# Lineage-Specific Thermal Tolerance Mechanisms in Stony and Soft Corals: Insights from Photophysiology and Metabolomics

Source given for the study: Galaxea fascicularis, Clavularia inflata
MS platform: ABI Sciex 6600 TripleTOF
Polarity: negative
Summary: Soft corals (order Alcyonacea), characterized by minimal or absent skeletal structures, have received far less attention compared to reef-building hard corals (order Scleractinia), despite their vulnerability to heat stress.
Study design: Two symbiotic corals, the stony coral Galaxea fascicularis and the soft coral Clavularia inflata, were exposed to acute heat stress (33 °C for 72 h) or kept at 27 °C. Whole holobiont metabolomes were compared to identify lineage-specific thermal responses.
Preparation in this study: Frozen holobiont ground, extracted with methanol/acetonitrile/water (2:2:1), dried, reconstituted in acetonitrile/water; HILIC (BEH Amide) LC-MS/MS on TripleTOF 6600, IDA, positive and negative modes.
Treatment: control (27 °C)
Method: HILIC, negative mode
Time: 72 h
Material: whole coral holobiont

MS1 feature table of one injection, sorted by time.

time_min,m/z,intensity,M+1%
5.31,489.170,4.2e4,25
5.31,348.054,8.9e3,16
5.31,344.007,8.9e3,-
5.31,145.013,8.2e3,-
5.31,167.058,4.9e3,-
5.31,329.058,4.4e3,-
5.31,374.203,4.2e3,-
5.31,270.078,3.2e3,-
5.31,326.076,3.0e3,-
5.31,673.228,2.5e3,-
5.31,266.063,2.4e3,-
5.31,544.271,2.4e3,-
5.31,101.024,2.3e3,-
5.32,150.055,2.4e4,9
5.32,597.210,1.9e4,23
5.32,226.071,1.4e4,-
5.32,742.407,1.1e4,30
5.32,611.227,1.1e4,20
5.32,200.092,9.1e3,-
5.32,587.277,8.6e3,-
5.32,182.081,6.0e3,-
5.32,530.255,5.6e3,23
5.32,909.513,5.2e3,50
5.32,168.065,4.3e3,11
5.32,243.312,3.6e3,-
5.33,306.020,2.8e4,11
5.33,615.307,2.5e3,-
5.34,205.082,3.1e3,-
5.34,396.124,2.5e3,-
5.35,339.902,2.6e3,-
5.36,246.060,8.3e3,-
5.36,264.053,2.6e3,-
5.39,220.886,4.2e3,-
5.39,254.865,2.6e3,-
5.40,358.196,5.3e3,18
5.41,183.124,2.9e3,-
5.43,116.959,9.6e3,-
5.43,198.904,7.5e3,-
5.43,154.914,5.9e3,-
5.43,141.066,3.2e3,-
5.43,299.001,3.1e3,-
5.43,294.825,3.0e3,-
5.44,336.820,2.8e4,5
5.44,114.980,1.6e4,-
5.44,690.778,3.2e3,-
5.44,192.957,2.2e3,-
5.46,296.887,2.5e4,5
5.46,434.797,2.2e4,8
5.46,436.777,1.6e4,-
5.46,408.909,1.6e4,8
5.46,532.775,1.4e4,14
5.46,534.756,1.2e4,-
5.46,396.841,1.1e4,-
5.46,632.732,9.4e3,-
5.46,536.735,9.4e3,-
5.46,634.714,7.4e3,14
5.46,398.821,6.8e3,-
5.46,574.694,6.5e3,10
5.46,636.692,5.8e3,13
5.46,494.822,5.7e3,-
5.46,376.770,5.7e3,-
5.46,352.942,5.5e3,9
5.46,672.670,5.5e3,-
5.46,732.690,5.2e3,17
5.46,438.771,4.8e3,-
5.46,592.800,4.6e3,-
5.46,674.651,4.4e3,-
5.46,734.669,4.2e3,-
5.46,736.649,3.5e3,-
5.46,646.794,3.2e3,-
5.46,690.773,3.1e3,-
5.46,538.729,3.1e3,-
5.46,496.799,3.0e3,-
5.46,772.626,2.9e3,-
5.46,594.779,2.6e3,-
5.46,774.609,2.4e3,-
5.46,834.627,2.4e3,-
5.46,830.666,2.3e3,-
5.46,832.645,2.2e3,-
5.46,692.757,2.2e3,-
5.47,294.902,4.1e4,7
5.47,334.837,3.3e4,5
5.47,392.878,3.1e4,10
5.47,252.892,2.6e4,4
5.47,158.973,2.6e4,-
5.47,350.868,2.3e4,6
5.47,394.866,2.2e4,9
5.47,432.812,2.2e4,8
5.47,310.933,1.8e4,8
5.47,160.949,1.5e4,3
5.47,448.844,1.5e4,8
5.47,490.854,1.4e4,13
5.47,298.862,1.4e4,4
5.47,374.771,1.3e4,-
5.47,530.788,1.2e4,10
5.47,492.844,1.1e4,11
5.47,472.748,1.1e4,7
5.47,630.753,1.0e4,12
5.47,588.830,1.0e4,14
5.47,196.925,1.0e4,-
